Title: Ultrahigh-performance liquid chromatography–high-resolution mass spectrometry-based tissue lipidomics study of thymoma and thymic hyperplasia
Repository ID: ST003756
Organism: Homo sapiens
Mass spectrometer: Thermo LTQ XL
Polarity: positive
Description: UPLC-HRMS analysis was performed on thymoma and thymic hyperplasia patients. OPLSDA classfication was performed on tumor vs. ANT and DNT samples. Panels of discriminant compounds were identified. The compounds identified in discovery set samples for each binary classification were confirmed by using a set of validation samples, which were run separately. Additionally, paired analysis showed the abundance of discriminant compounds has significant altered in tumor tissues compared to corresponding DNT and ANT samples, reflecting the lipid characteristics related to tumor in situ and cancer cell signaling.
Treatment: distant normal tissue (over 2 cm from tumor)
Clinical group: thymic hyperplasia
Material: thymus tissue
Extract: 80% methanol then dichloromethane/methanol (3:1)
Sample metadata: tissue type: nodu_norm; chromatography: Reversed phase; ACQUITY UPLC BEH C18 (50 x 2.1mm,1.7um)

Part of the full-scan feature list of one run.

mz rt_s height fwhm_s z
902.742 869 4.4e3 24 -
1006.824 869 3.3e3 14 -
936.781 869 3.2e3 13 -
944.753 869 3.1e3 15 -
402.392 869 2.7e3 19 -
656.616 869 2.7e3 9 -
602.583 870 1.3e4 9 -
806.683 870 6.5e3 14 -
658.621 870 6.1e3 21 1
198.653 870 5.9e3 19 -
780.668 870 5.7e3 18 -
125.070 870 4.8e3 43 -
964.814 870 3.6e3 17 -
980.807 870 3.1e3 7 -
161.070 870 2.3e3 15 -
240.268 870 2.2e3 12 -
698.253 871 3.5e4 12 1
196.765 871 7.6e3 13 -
470.418 871 5.8e3 52 -
654.600 871 3.7e3 15 -
425.361 871 3.3e3 21 -
751.762 871 3.0e3 5 -
223.075 871 2.1e3 21 -
929.760 872 4.5e3 14 -
778.652 872 2.9e3 23 -
779.657 872 2.4e3 6 -
1110.781 872 2.4e3 4 -
956.787 873 1.5e4 12 1
810.678 873 9.6e3 13 1
626.569 873 4.5e3 13 1
654.564 873 4.3e3 55 -
752.637 873 4.2e3 23 -
634.623 873 3.2e3 24 -
781.673 873 2.9e3 44 -
727.624 873 2.4e3 8 -
774.599 874 6.3e4 7 1
777.778 874 3.1e4 10 1
708.611 874 2.0e4 7 1
680.579 874 1.1e4 7 -
842.660 874 6.7e3 9 1
748.583 874 4.9e3 7 -
953.816 874 3.9e3 16 -
990.792 874 3.6e3 33 -
807.687 874 3.3e3 15 -
198.660 874 2.7e3 15 -
670.596 874 2.7e3 28 -
962.761 874 2.6e3 22 -
804.796 875 9.1e3 19 1
134.986 875 8.1e3 40 -
769.672 875 3.8e3 26 -
124.039 875 3.5e3 75 -
128.070 875 3.1e3 28 -
794.618 875 3.0e3 5 -
992.812 875 2.9e3 16 -
968.809 875 2.5e3 14 -
712.607 875 2.5e3 11 -
432.236 875 2.4e3 38 -
676.549 875 2.2e3 17 -
522.595 876 2.2e4 24 -
734.626 876 1.3e4 6 1
990.828 876 1.1e4 11 1
824.612 876 8.1e3 6 1
706.595 876 6.4e3 6 1
962.799 876 5.8e3 12 1
954.771 876 5.5e3 21 1
760.642 876 4.9e3 8 1
683.599 876 2.7e3 14 -
116.081 876 2.4e3 22 -
284.330 876 2.1e3 21 -
766.653 877 1.8e4 14 -
1122.783 877 8.7e3 6 1
710.515 877 6.3e3 40 -
924.782 877 6.0e3 14 1
673.537 877 5.6e3 44 -
102.129 877 5.4e3 11 -
312.016 877 4.9e3 94 -
592.599 877 4.8e3 7 -
806.644 877 4.6e3 5 1
637.659 877 3.9e3 6 -
429.338 877 3.0e3 16 -
704.580 877 3.0e3 55 -
612.590 877 2.9e3 66 -
618.245 877 2.5e3 14 -
755.655 877 2.4e3 8 -
816.701 878 1.9e4 7 1
829.722 878 7.9e3 6 1
952.814 878 7.1e3 15 -
740.636 878 5.9e3 16 1
638.653 878 5.1e3 6 -
966.794 878 3.7e3 25 1
940.779 878 3.1e3 16 -
1154.812 878 2.9e3 6 1
988.813 878 2.7e3 6 -
965.817 878 2.6e3 14 -
682.631 878 2.5e3 4 -
586.537 878 2.2e3 11 -
609.626 879 1.0e4 12 1
768.669 879 8.9e3 11 -
196.154 879 3.9e3 24 -
593.595 879 3.1e3 15 -
1072.796 879 2.3e3 12 -
794.684 880 3.5e4 11 1
572.486 880 1.5e4 25 1
238.094 880 1.3e4 117 -
384.934 880 7.9e3 37 -
523.598 880 7.6e3 22 -
736.539 880 7.5e3 31 -
767.656 880 7.3e3 13 -
964.777 880 4.1e3 27 -
530.526 880 3.6e3 19 -
158.117 880 3.3e3 34 -
991.796 880 2.2e3 19 -
803.793 881 1.9e4 18 -
532.543 881 1.3e4 8 -
978.830 881 7.6e3 14 -
316.963 881 2.9e3 4 -
268.299 881 2.8e3 14 -
406.915 881 2.3e3 15 -
988.778 881 2.2e3 11 -
820.699 882 2.6e4 12 1
660.638 882 2.5e4 25 1
860.267 882 2.1e4 6 -
861.269 882 1.9e4 6 1
950.798 882 1.2e4 16 1
827.696 882 1.2e4 17 1
792.668 882 1.1e4 14 1
718.595 882 9.1e3 38 1
674.541 882 2.9e3 30 -
198.647 882 2.3e3 8 -
224.956 882 2.2e3 23 -
800.612 883 8.9e3 7 1
1045.851 883 3.7e3 13 1
852.726 883 2.5e3 18 -
218.060 883 2.4e3 10 -
461.271 883 2.3e3 15 -
846.618 885 2.4e4 12 1
960.729 885 7.5e3 6 1
979.833 885 4.8e3 18 -
635.642 885 2.9e3 19 -
884.730 885 2.6e3 20 -
312.361 885 2.4e3 5 -
871.644 886 1.5e4 6 1
948.783 886 1.4e4 20 1
823.662 886 7.0e3 10 1
388.340 886 3.5e3 74 -
117.146 886 2.7e3 5 -
237.086 886 2.2e3 20 -
608.595 887 2.2e4 6 1
653.653 887 6.6e3 5 -
802.714 887 5.3e3 7 -
566.548 887 4.0e3 36 -
200.423 887 2.8e3 6 -
939.631 887 2.4e3 4 -
218.211 887 2.2e3 32 -
300.201 887 2.2e3 36 -
833.707 888 1.4e4 8 1
974.798 888 1.1e4 18 1
920.751 888 6.4e3 16 1
878.696 888 5.7e3 7 1
1025.820 888 3.8e3 6 -
923.770 888 3.4e3 18 -
780.631 888 3.4e3 50 -
601.521 888 2.9e3 34 -
470.419 888 2.7e3 19 -
679.668 889 1.8e4 6 1
620.632 889 1.7e4 6 1
846.715 889 3.2e3 17 -
167.154 889 2.4e3 35 -
172.152 889 2.4e3 16 -
314.268 889 2.4e3 25 -
791.560 889 2.3e3 22 -
117.102 889 2.3e3 21 -
550.626 890 1.3e4 30 1
628.548 890 9.2e3 59 -
831.692 890 3.7e3 10 1
131.117 890 2.8e3 50 -
733.615 890 2.8e3 21 -
580.564 890 2.6e3 22 -
709.513 891 3.0e4 37 -
680.478 891 2.7e4 38 -
619.524 891 1.0e4 11 1
667.506 891 6.8e3 8 1
640.621 891 6.0e3 46 1
518.454 891 5.5e3 33 -
776.650 891 4.9e3 7 -
737.544 891 3.9e3 14 -
726.621 891 3.8e3 83 -
610.538 891 3.6e3 50 -
352.247 891 2.7e3 29 -
722.625 891 2.7e3 13 -
996.305 891 2.6e3 12 -
112.050 891 2.5e3 34 -
852.797 891 2.5e3 6 -
287.073 891 2.4e3 28 -
115.086 891 2.4e3 21 -
664.454 891 2.4e3 31 -
666.601 892 3.6e4 7 1
694.632 892 2.0e4 7 1
636.626 892 1.5e4 7 1
852.680 892 5.6e3 8 1
965.779 892 2.8e3 15 -
260.222 892 2.4e3 26 -
635.498 892 2.4e3 5 -
693.522 892 2.1e3 4 -
656.580 893 2.5e4 21 1
904.757 893 1.3e4 20 -
946.767 893 7.6e3 17 1
645.540 893 5.5e3 6 -
754.653 893 4.2e3 59 -
700.256 893 3.9e3 11 -
239.149 893 3.5e3 13 -
818.682 893 3.2e3 32 -
540.533 893 3.1e3 32 -
686.617 893 2.9e3 15 -
273.253 893 2.4e3 30 -
879.745 893 2.3e3 16 -
983.807 893 2.2e3 12 -
684.612 894 3.2e4 16 -
681.481 894 1.1e4 39 1
1001.821 894 1.1e4 10 1
643.632 894 8.4e3 59 -
854.696 894 7.3e3 6 1
151.061 894 4.7e3 73 -
663.450 894 4.3e3 26 -
850.710 894 3.6e3 18 1
490.423 894 2.9e3 33 -
824.694 894 2.9e3 12 -
998.305 894 2.5e3 7 -
1136.801 895 5.8e4 6 1
677.690 895 2.7e4 6 1
600.517 895 6.9e3 33 -
876.725 895 4.8e3 17 1
662.642 895 4.0e3 19 -
1158.781 895 3.7e3 6 1
158.117 895 3.5e3 11 -
146.173 895 2.6e3 27 -
625.657 895 2.5e3 4 -
936.762 895 2.4e3 13 -
791.794 895 2.2e3 8 -
228.990 895 2.1e3 19 -
1153.826 896 1.3e4 6 1
902.741 896 7.0e3 22 1
580.600 896 5.6e3 5 -
1160.758 896 5.6e3 5 1
872.731 896 2.6e3 4 -
829.683 896 2.5e3 5 -
356.939 896 2.4e3 18 -
720.646 896 2.2e3 5 -
928.757 897 1.6e4 13 1
798.679 897 1.1e4 7 1
568.564 897 9.5e3 46 -
905.760 897 7.9e3 20 -
122.096 897 5.7e3 15 -
692.616 897 4.0e3 7 -
764.572 897 3.2e3 26 -
1008.841 897 2.3e3 9 -
956.789 898 3.6e4 9 1
930.773 898 3.3e4 13 1
679.706 898 8.7e3 6 1
830.704 898 6.8e3 6 1
198.660 898 4.1e3 19 -
932.788 899 3.6e4 12 1
744.668 899 1.0e4 9 1
716.637 899 9.6e3 9 1
196.765 899 8.0e3 23 -
835.717 899 3.5e3 31 -
698.591 899 2.5e3 50 -
1000.815 899 2.4e3 34 -
958.804 900 4.1e4 11 1
685.614 900 1.3e4 18 -
818.660 900 7.5e3 7 -
849.834 900 7.2e3 9 1
992.844 900 6.2e3 13 1
776.269 900 6.0e3 11 -
732.611 900 3.9e3 38 -
636.554 900 2.7e3 34 -
984.819 900 2.4e3 9 -
841.712 901 2.1e4 9 1
803.699 901 1.0e4 10 1
801.304 901 5.2e3 13 1
964.815 901 4.5e3 11 1
569.568 901 4.3e3 46 -
629.552 901 3.6e3 65 -
172.152 901 2.6e3 8 -
940.793 902 3.9e4 13 -
913.765 902 1.1e4 15 -
844.675 902 6.3e3 9 1
974.747 904 3.9e4 6 1
816.796 904 5.0e3 4 -
644.636 904 4.0e3 15 -
687.554 904 2.7e3 36 -
885.661 905 5.3e4 8 1
837.678 905 3.8e4 8 1
816.660 905 1.4e4 7 1
953.648 905 7.9e3 9 1
1019.639 905 5.9e3 9 1
652.658 905 3.5e3 7 -
853.651 905 3.4e3 5 -
797.686 905 3.2e3 7 -
130.122 905 2.9e3 9 -
314.268 905 2.6e3 6 -
990.826 905 2.3e3 7 -
604.600 906 1.6e4 6 1
708.611 906 1.0e4 10 1
203.927 906 7.8e3 8 -
860.730 906 7.2e3 23 1
800.302 906 6.9e3 12 -
887.750 906 5.0e3 26 -
204.178 906 3.9e3 7 -
782.685 906 3.3e3 57 -
663.452 906 2.8e3 9 -
608.632 906 2.7e3 4 -
777.268 906 2.3e3 17 -
630.616 907 2.1e4 7 -
775.270 907 1.6e4 11 -
779.794 907 1.3e4 7 1
827.674 907 1.0e4 7 2
815.786 907 7.0e3 8 -
734.627 907 6.6e3 7 1
644.592 907 5.4e3 6 -
794.616 907 3.8e3 43 -
624.233 907 3.8e3 51 1
618.216 907 3.7e3 7 -
702.572 907 3.7e3 14 -
228.195 907 3.3e3 77 -
566.549 907 2.2e3 22 -
710.627 908 1.7e4 9 1
736.642 908 1.7e4 10 1
682.595 908 1.2e4 9 1
762.658 908 1.2e4 7 1
670.607 908 8.4e3 8 1
942.798 908 8.2e3 12 -
870.691 908 6.1e3 8 -
198.654 908 5.5e3 23 -
815.813 908 5.0e3 8 -
965.960 908 3.4e3 7 -
506.528 908 3.3e3 4 -
692.653 908 2.6e3 9 -
196.766 909 9.0e3 21 -
482.952 909 5.5e3 6 -
794.602 909 4.6e3 10 -
721.715 909 4.2e3 5 -
831.823 909 4.0e3 8 -
429.318 909 3.5e3 7 -
654.600 909 2.8e3 47 -
239.148 909 2.4e3 26 -
196.847 909 2.4e3 22 -
224.956 909 2.3e3 6 -
196.686 909 2.2e3 21 -
532.543 910 1.7e4 9 1
922.767 910 8.6e3 12 1
631.617 910 6.7e3 10 -
112.050 910 3.0e3 31 -
116.081 910 2.7e3 61 -
580.563 910 2.6e3 20 -
598.575 911 2.1e4 56 1
950.799 911 1.6e4 11 1
637.658 911 8.6e3 12 1
796.700 911 6.9e3 19 -
768.668 911 5.8e3 27 -
701.568 911 5.1e3 27 -
549.569 911 3.7e3 7 -
684.647 911 3.4e3 29 1
738.622 911 2.6e3 13 -
389.396 911 2.5e3 24 -
656.615 911 2.3e3 9 -
172.096 911 2.3e3 17 -
273.253 911 2.2e3 24 -
802.630 912 2.7e4 7 1
938.777 912 1.3e4 14 1
934.287 912 1.2e4 6 1
976.813 912 1.0e4 14 1
746.626 912 8.0e3 37 1
910.747 912 6.0e3 13 2
268.299 912 5.8e3 7 -
752.637 912 3.1e3 17 -
832.827 912 2.7e3 7 -
180.080 912 2.6e3 22 -
909.789 912 2.5e3 6 -
121.124 913 4.3e3 27 -
240.180 913 3.4e3 50 -
185.164 913 2.5e3 30 -
812.696 914 5.6e4 6 1
196.768 914 6.7e3 6 -
586.538 914 4.2e3 39 -
881.760 914 3.7e3 11 -
260.222 914 2.3e3 12 -
767.656 914 2.2e3 20 -
123.055 915 4.3e4 203 -
620.632 915 3.9e4 5 1
760.642 915 1.7e4 26 -
665.689 915 1.4e4 5 1
822.715 915 1.1e4 13 1
272.937 915 6.0e3 70 -
831.719 915 4.9e3 13 -
911.749 915 4.3e3 11 -
834.674 915 2.9e3 5 -
736.540 915 2.8e3 57 -
857.754 915 2.4e3 4 -
600.554 915 2.3e3 11 -
